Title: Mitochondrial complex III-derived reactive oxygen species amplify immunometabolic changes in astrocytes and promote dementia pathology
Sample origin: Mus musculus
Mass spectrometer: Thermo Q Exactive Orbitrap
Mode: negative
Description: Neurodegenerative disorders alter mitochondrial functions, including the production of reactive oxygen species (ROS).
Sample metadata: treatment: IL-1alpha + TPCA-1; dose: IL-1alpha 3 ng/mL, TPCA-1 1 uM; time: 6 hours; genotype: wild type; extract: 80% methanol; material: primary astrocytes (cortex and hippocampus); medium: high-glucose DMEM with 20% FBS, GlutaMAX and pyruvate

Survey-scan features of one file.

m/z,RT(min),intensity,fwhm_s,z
414.128,10.33,5.5e5,6,-
203.932,10.33,4.7e5,6,-
217.021,10.33,4.4e5,6,-
201.935,10.35,6.1e5,5,-
92.928,10.37,1.2e6,9,-
197.022,10.37,1.1e6,20,-
217.047,10.39,1.3e6,5,-
216.098,10.39,4.4e5,6,-
292.072,10.39,4.2e5,5,-
127.051,10.41,4.6e6,4,-
70.946,10.41,1.7e6,14,-
112.999,10.41,1.5e6,50,1
140.976,10.41,1.4e6,20,-
142.973,10.41,1.4e6,21,-
87.972,10.41,8.7e5,18,-
124.002,10.41,8.3e5,13,-
195.976,10.41,8.1e5,20,-
89.970,10.41,6.1e5,20,-
197.973,10.41,4.6e5,19,-
144.970,10.41,4.4e5,18,-
130.889,10.43,1.2e7,29,1
128.892,10.43,1.0e7,29,1
72.943,10.43,1.9e6,9,-
134.883,10.43,7.0e5,9,-
152.936,10.43,5.6e5,37,-
74.940,10.43,5.2e5,9,-
154.933,10.43,4.8e5,38,-
124.007,10.45,2.1e8,7,1
280.103,10.45,1.0e7,12,1
125.010,10.45,4.9e6,12,1
249.022,10.45,4.8e6,9,1
96.970,10.45,3.1e6,11,-
250.093,10.45,2.7e6,11,1
125.006,10.45,1.5e6,7,-
79.957,10.45,1.1e6,11,-
193.979,10.45,6.5e5,19,-
286.070,10.45,5.5e5,12,-
378.098,10.45,4.2e5,16,-
145.062,10.47,4.3e8,6,-
94.990,10.47,1.0e6,18,-
125.004,10.47,7.0e5,6,-
96.987,10.47,5.3e5,28,-
117.019,10.49,8.3e5,77,-
217.048,10.49,5.1e5,5,-
145.109,10.51,8.3e5,11,-
308.098,10.53,2.1e7,8,1
127.051,10.53,2.0e7,11,1
181.038,10.53,1.4e7,12,1
288.120,10.53,1.2e7,11,1
176.056,10.53,7.6e6,9,1
146.059,10.53,4.4e6,11,1
145.056,10.53,4.4e6,8,-
145.057,10.53,4.2e6,7,-
147.066,10.53,3.6e6,11,1
145.066,10.53,2.7e6,9,-
124.003,10.53,1.6e6,9,-
145.054,10.53,1.6e6,11,-
160.061,10.53,1.6e6,12,1
198.954,10.53,1.6e6,29,-
92.928,10.53,1.5e6,8,-
238.984,10.53,1.4e6,15,1
125.035,10.53,1.4e6,11,1
158.046,10.53,1.1e6,11,1
109.041,10.53,9.8e5,11,1
275.054,10.53,9.5e5,13,1
145.107,10.53,9.1e5,5,-
145.071,10.53,8.5e5,11,-
145.052,10.53,7.9e5,13,-
217.082,10.53,6.5e5,20,-
199.001,10.53,6.0e5,12,-
258.921,10.53,5.8e5,22,-
101.072,10.53,5.5e5,7,-
290.088,10.53,5.5e5,9,-
326.064,10.53,4.5e5,9,-
331.071,10.53,4.3e5,7,-
146.065,10.55,3.3e7,6,1
128.035,10.55,1.3e7,25,1
145.068,10.55,3.5e6,11,-
271.004,10.55,2.1e6,13,-
78.919,10.55,2.0e6,5,-
145.069,10.55,1.2e6,12,-
181.966,10.55,1.1e6,20,-
145.015,10.55,9.3e5,8,-
344.075,10.55,9.1e5,8,1
80.917,10.57,2.3e6,5,-
132.946,10.57,1.1e6,14,-
224.988,10.57,1.0e6,8,-
226.986,10.57,9.2e5,7,-
276.931,10.57,4.3e5,24,-
183.963,10.57,4.2e5,20,-
145.016,10.59,7.8e5,13,-
80.917,10.63,2.0e6,6,-
316.114,10.65,8.9e5,20,1
146.046,10.67,1.0e6,13,1
134.943,10.77,7.5e5,12,-
131.046,10.79,5.7e6,9,1
330.919,10.79,1.9e6,24,1
698.078,10.79,1.4e6,11,1
252.941,10.79,1.3e6,28,-
312.908,10.79,1.1e6,26,1
540.053,10.79,1.0e6,11,1
162.842,10.79,7.8e5,20,-
254.938,10.79,5.7e5,24,-
190.892,10.79,4.8e5,17,-
329.922,10.79,4.5e5,26,-
104.035,10.81,2.0e7,4,-
161.057,10.81,3.1e6,11,-
92.928,10.81,2.9e6,22,-
94.925,10.81,2.3e6,21,-
576.030,10.81,7.4e5,11,1
164.839,10.81,7.1e5,20,-
264.109,10.81,5.1e5,11,1
113.036,10.81,5.0e5,9,-
96.922,10.81,4.0e5,12,-
195.051,10.83,1.9e7,13,1
225.099,10.83,3.6e6,11,1
132.946,10.83,2.6e6,13,-
174.947,10.83,2.1e6,12,-
116.046,10.83,5.1e5,9,-
154.062,10.85,8.7e6,18,-
118.051,10.85,5.4e6,15,-
250.093,10.85,1.3e6,12,1
134.943,10.85,9.5e5,8,1
307.971,10.85,7.0e5,9,1
286.070,10.85,4.6e5,13,-
411.088,10.85,4.6e5,9,1
214.048,10.87,3.2e7,11,1
72.009,10.87,1.4e6,5,-
318.076,10.87,5.2e5,11,1
307.114,10.88,5.0e7,11,1
208.934,10.88,1.6e7,12,-
210.931,10.88,6.4e6,11,-
343.091,10.88,5.8e6,11,1
187.072,10.88,4.6e6,9,1
165.040,10.88,4.2e6,12,1
134.895,10.88,3.0e6,22,-
209.934,10.88,1.6e6,12,1
282.065,10.88,1.3e6,14,1
391.076,10.88,9.7e5,8,1
98.949,10.88,9.0e5,15,-
318.041,10.88,8.7e5,13,1
136.891,10.88,8.3e5,22,-
104.031,10.88,7.3e5,7,-
429.104,10.88,7.2e5,8,1
172.958,10.88,6.5e5,34,-
299.024,10.88,6.2e5,11,-
180.088,10.88,5.6e5,9,-
96.970,10.90,1.3e7,17,1
82.954,10.90,3.0e6,19,-
272.007,10.90,1.7e6,11,1
305.045,10.90,1.1e6,17,-
84.951,10.90,9.9e5,20,-
286.912,10.90,6.8e5,11,-
217.083,10.90,5.3e5,28,-
451.086,10.90,4.8e5,9,-
148.061,10.90,4.8e5,12,-
212.928,10.90,4.3e5,11,-
104.035,10.92,1.3e8,11,1
105.038,10.92,4.6e6,8,-
74.025,10.92,3.7e6,13,-
160.061,10.92,2.5e6,13,1
140.012,10.92,2.1e6,11,-
142.009,10.92,7.3e5,9,-
116.072,10.92,5.0e5,28,-
197.958,10.94,5.7e5,17,1
270.065,10.96,1.0e7,9,1
376.101,10.96,3.2e6,12,1
377.085,10.96,3.1e6,13,1
150.023,10.96,1.6e6,9,1
161.994,10.96,7.1e5,8,-
236.077,11.00,4.4e6,11,1
217.063,11.00,1.6e6,9,1
116.035,11.00,1.1e6,13,1
272.054,11.00,1.1e6,10,1
88.004,11.00,7.8e5,46,-
303.083,11.00,4.6e5,15,1
174.088,11.02,6.1e6,12,1
89.024,11.02,2.4e6,117,-
131.082,11.02,1.8e6,12,1
210.065,11.02,9.7e5,12,-
130.957,11.02,7.9e5,17,-
124.040,11.06,8.4e5,22,-
266.088,11.08,3.9e6,15,1
155.002,11.08,1.0e6,18,-
249.055,11.08,5.7e5,14,1
218.035,11.12,8.5e6,12,1
88.040,11.12,8.4e5,39,-
401.101,11.12,5.2e5,10,1
168.043,11.14,1.5e7,8,1
274.104,11.14,6.5e5,11,1
242.080,11.16,1.8e7,13,1
88.004,11.16,7.4e5,5,-
306.091,11.16,4.5e5,18,-
122.025,11.18,5.3e5,93,-
489.142,11.20,8.6e5,14,1
154.027,11.20,4.7e5,12,-
112.999,11.22,8.0e5,7,-
306.095,11.22,6.9e5,18,-
130.087,11.22,5.5e5,45,-
118.051,11.24,8.2e5,69,-
